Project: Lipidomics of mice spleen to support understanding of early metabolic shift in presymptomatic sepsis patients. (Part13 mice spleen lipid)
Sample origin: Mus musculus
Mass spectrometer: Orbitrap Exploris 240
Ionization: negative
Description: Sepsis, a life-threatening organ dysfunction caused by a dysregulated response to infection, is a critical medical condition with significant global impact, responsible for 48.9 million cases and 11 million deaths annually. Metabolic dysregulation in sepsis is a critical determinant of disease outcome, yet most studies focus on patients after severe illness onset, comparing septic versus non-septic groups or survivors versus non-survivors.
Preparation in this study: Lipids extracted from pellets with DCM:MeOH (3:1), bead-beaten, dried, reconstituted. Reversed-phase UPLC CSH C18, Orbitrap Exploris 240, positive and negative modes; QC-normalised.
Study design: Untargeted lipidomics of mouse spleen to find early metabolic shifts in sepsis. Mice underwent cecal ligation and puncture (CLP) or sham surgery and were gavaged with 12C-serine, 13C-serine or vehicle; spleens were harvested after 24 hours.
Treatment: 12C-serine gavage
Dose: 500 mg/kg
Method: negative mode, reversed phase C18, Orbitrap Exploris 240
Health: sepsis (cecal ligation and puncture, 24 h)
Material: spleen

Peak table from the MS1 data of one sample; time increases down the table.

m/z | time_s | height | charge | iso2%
1052.618 | 831 | 1.3e5 | - | -
1248.218 | 831 | 5.3e5 | - | -
1250.214 | 831 | 4.3e5 | 1 | -
527.447 | 831 | 3.9e5 | 1 | -
1247.217 | 831 | 3.8e5 | - | -
1163.218 | 831 | 2.5e5 | 1 | -
798.601 | 831 | 2.3e5 | - | -
1191.099 | 831 | 2.0e5 | - | -
1056.046 | 831 | 1.9e5 | 1 | 63
833.674 | 831 | 1.9e5 | - | -
1144.131 | 831 | 1.3e5 | - | -
502.137 | 831 | 1.3e5 | - | -
1398.031 | 831 | 1.3e5 | 1 | -
896.643 | 832 | 6.7e5 | 1 | 18
1430.120 | 832 | 2.3e5 | - | -
1279.298 | 832 | 1.9e5 | - | -
1383.873 | 832 | 1.8e5 | 1 | -
964.631 | 832 | 1.5e5 | 1 | -
737.594 | 832 | 1.4e5 | - | -
818.628 | 833 | 8.9e5 | 1 | 41
1263.138 | 833 | 4.8e5 | 1 | -
1265.229 | 833 | 4.6e5 | - | -
1304.212 | 833 | 1.8e5 | - | -
261.892 | 833 | 1.7e5 | - | -
346.018 | 833 | 1.2e5 | - | -
703.581 | 833 | 5.2e5 | - | -
779.492 | 833 | 3.2e5 | - | -
1156.183 | 833 | 2.4e5 | - | -
848.615 | 833 | 1.7e5 | - | -
341.049 | 833 | 1.4e5 | - | -
806.606 | 834 | 4.1e5 | 1 | -
822.600 | 834 | 2.0e5 | - | -
1379.221 | 834 | 1.6e5 | 1 | -
1336.198 | 835 | 1.1e6 | 1 | -
1039.233 | 835 | 9.5e5 | - | -
664.589 | 835 | 9.0e5 | - | -
1346.225 | 835 | 6.0e5 | - | -
803.106 | 835 | 3.4e5 | - | -
893.154 | 835 | 3.1e5 | 1 | -
1351.171 | 835 | 2.7e5 | 1 | -
1273.305 | 836 | 8.7e5 | 1 | 109
951.233 | 836 | 7.8e5 | 1 | 108
1037.234 | 836 | 7.4e5 | 1 | -
298.047 | 836 | 7.1e5 | - | -
242.943 | 836 | 7.0e5 | - | -
203.074 | 836 | 6.3e5 | - | -
1026.249 | 836 | 5.8e5 | 1 | 40
299.044 | 836 | 5.2e5 | - | -
1012.200 | 836 | 5.1e5 | 1 | 54
378.918 | 836 | 4.8e5 | - | -
1011.200 | 836 | 4.6e5 | - | -
1389.173 | 836 | 4.2e5 | - | -
1386.170 | 836 | 3.9e5 | 1 | 65
201.071 | 836 | 3.8e5 | - | -
1367.148 | 836 | 3.2e5 | - | -
227.495 | 836 | 2.9e5 | - | -
1361.295 | 836 | 2.6e5 | 1 | 109
805.102 | 836 | 2.4e5 | - | -
294.953 | 836 | 2.4e5 | - | -
521.083 | 837 | 9.1e5 | 1 | -
1347.229 | 837 | 8.1e5 | 1 | 70
913.663 | 837 | 3.5e5 | - | -
288.936 | 837 | 3.0e5 | - | -
1260.285 | 837 | 3.0e5 | 1 | 109
1364.144 | 837 | 2.9e5 | 1 | 75
935.113 | 837 | 2.8e5 | 1 | -
1303.212 | 837 | 2.3e5 | - | -
1101.259 | 837 | 5.9e5 | 1 | 93
227.492 | 837 | 2.1e5 | - | -
938.110 | 837 | 1.8e5 | - | -
1332.161 | 838 | 8.0e5 | 1 | -
1269.223 | 838 | 3.3e5 | - | -
997.076 | 838 | 2.7e5 | - | -
857.675 | 838 | 1.8e5 | - | -
1203.176 | 839 | 9.9e5 | - | -
1277.101 | 839 | 7.4e5 | 1 | -
1180.181 | 839 | 4.0e5 | - | -
1353.181 | 839 | 2.2e5 | 1 | -
1183.269 | 839 | 9.2e5 | 1 | 98
1194.160 | 839 | 9.1e5 | 1 | 76
1192.163 | 839 | 5.7e5 | 1 | -
1202.192 | 839 | 4.4e5 | - | -
1184.132 | 839 | 3.4e5 | 1 | 66
1212.221 | 839 | 1.7e5 | - | -
1325.107 | 839 | 1.6e5 | - | -
1382.216 | 839 | 1.4e5 | - | -
1182.125 | 840 | 1.5e5 | - | -
1379.222 | 840 | 1.4e5 | 1 | -
1188.130 | 840 | 1.3e5 | - | -
806.606 | 840 | 2.5e5 | 1 | -
1037.234 | 841 | 2.5e5 | - | -
1381.219 | 841 | 1.8e5 | - | -
1305.212 | 841 | 1.7e5 | - | -
1245.146 | 841 | 1.4e5 | - | -
507.121 | 842 | 9.1e5 | 1 | 22
1154.162 | 842 | 8.1e5 | 1 | 91
995.078 | 842 | 3.1e5 | 1 | -
1328.038 | 842 | 2.2e5 | 1 | -
1341.067 | 842 | 1.8e5 | 1 | -
1082.241 | 842 | 1.6e5 | 1 | -
1146.135 | 842 | 7.9e5 | 1 | 53
1120.240 | 842 | 7.8e5 | 1 | 41
1144.133 | 842 | 6.3e5 | 1 | -
1125.208 | 842 | 5.5e5 | 1 | 87
971.190 | 842 | 2.4e5 | 1 | -
1234.264 | 842 | 1.9e5 | 1 | 80
1040.229 | 842 | 1.6e5 | - | -
1319.142 | 842 | 1.4e5 | 1 | -
998.076 | 842 | 1.3e5 | 1 | -
1114.227 | 843 | 3.3e5 | - | -
1330.039 | 843 | 3.2e5 | 1 | 89
637.589 | 843 | 3.0e5 | 1 | -
856.687 | 843 | 2.1e5 | 1 | -
207.837 | 843 | 1.3e5 | - | -
789.144 | 844 | 8.4e5 | 1 | 57
1206.261 | 844 | 7.6e5 | 1 | 70
1205.262 | 844 | 6.2e5 | - | -
1414.160 | 844 | 1.4e5 | - | -
1313.189 | 844 | 1.2e5 | - | -
720.371 | 845 | 4.2e5 | 1 | -
210.950 | 845 | 1.4e5 | - | -
256.955 | 845 | 1.3e5 | - | -
710.631 | 845 | 1.3e5 | - | -
261.892 | 845 | 1.3e5 | - | -
1270.072 | 846 | 1.7e5 | 1 | 79
668.575 | 846 | 1.7e5 | 1 | -
341.049 | 846 | 1.4e5 | - | -
695.594 | 846 | 1.3e5 | - | -
1230.205 | 847 | 7.7e5 | 1 | 64
1151.195 | 847 | 5.5e5 | 1 | -
678.604 | 847 | 4.9e5 | 1 | -
692.620 | 847 | 3.1e5 | 1 | -
1185.179 | 847 | 2.4e5 | 1 | 89
935.111 | 847 | 2.1e5 | 1 | 67
1204.098 | 847 | 1.9e5 | 1 | -
756.591 | 847 | 1.7e5 | 1 | -
205.840 | 847 | 1.5e5 | - | -
1225.224 | 847 | 1.5e5 | 1 | 73
682.591 | 847 | 1.4e5 | - | -
1153.191 | 848 | 8.3e5 | 1 | 59
1229.204 | 848 | 6.3e5 | - | -
1150.139 | 848 | 6.1e5 | - | -
1098.202 | 848 | 5.2e5 | - | -
1139.241 | 848 | 3.6e5 | 1 | -
1148.147 | 848 | 3.6e5 | 1 | -
1180.203 | 848 | 2.8e5 | 1 | 43
1151.128 | 848 | 2.6e5 | 1 | -
1214.128 | 848 | 2.4e5 | 1 | 106
1140.110 | 848 | 1.7e5 | 1 | 90
832.645 | 848 | 4.0e5 | 1 | 47
652.588 | 848 | 1.9e5 | 1 | -
1344.161 | 848 | 1.6e5 | - | -
910.659 | 849 | 3.1e5 | 1 | -
1372.175 | 849 | 2.7e5 | 1 | -
219.845 | 849 | 2.2e5 | - | -
1421.175 | 849 | 1.7e5 | 1 | -
493.242 | 849 | 1.4e5 | - | -
1243.238 | 850 | 5.0e5 | 1 | 56
1320.257 | 850 | 4.1e5 | 1 | 67
1241.236 | 850 | 3.0e5 | 1 | -
1345.162 | 850 | 2.2e5 | - | -
1361.208 | 850 | 2.0e5 | - | -
1260.175 | 850 | 1.8e5 | - | -
1284.194 | 850 | 1.5e5 | 1 | -
221.842 | 850 | 1.5e5 | - | -
1287.195 | 850 | 1.3e5 | - | -
299.002 | 850 | 1.3e5 | - | -
521.083 | 850 | 3.8e5 | 1 | 32
806.607 | 850 | 1.4e5 | - | -
1406.184 | 851 | 6.0e5 | 1 | 22
1101.192 | 851 | 3.4e5 | 1 | -
1018.741 | 851 | 2.5e5 | - | -
1143.206 | 851 | 2.4e5 | - | -
1400.180 | 852 | 6.8e5 | - | -
1145.095 | 852 | 2.9e5 | 1 | 105
1145.206 | 852 | 2.0e5 | 1 | -
1438.166 | 852 | 1.5e5 | - | -
1475.122 | 852 | 1.5e5 | - | -
595.101 | 852 | 1.4e5 | - | -
240.059 | 852 | 1.1e6 | - | -
1191.231 | 852 | 7.2e5 | 1 | 34
1265.228 | 852 | 5.6e5 | 1 | -
789.144 | 852 | 5.0e5 | 1 | 58
1057.244 | 852 | 4.8e5 | - | -
1055.245 | 852 | 4.2e5 | - | -
875.145 | 852 | 3.3e5 | - | -
1334.303 | 852 | 3.3e5 | 1 | -
299.044 | 852 | 3.2e5 | - | -
1424.246 | 852 | 2.8e5 | - | -
747.136 | 852 | 2.7e5 | - | -
951.234 | 852 | 2.3e5 | - | -
952.235 | 852 | 2.3e5 | - | -
201.071 | 852 | 2.0e5 | - | -
203.074 | 852 | 1.9e5 | - | -
1355.305 | 852 | 1.4e5 | 1 | -
372.901 | 852 | 1.4e5 | - | -
1059.243 | 852 | 1.3e5 | - | -
644.850 | 852 | 1.3e5 | - | -
1448.203 | 852 | 1.3e5 | 1 | -
241.056 | 853 | 9.7e5 | - | -
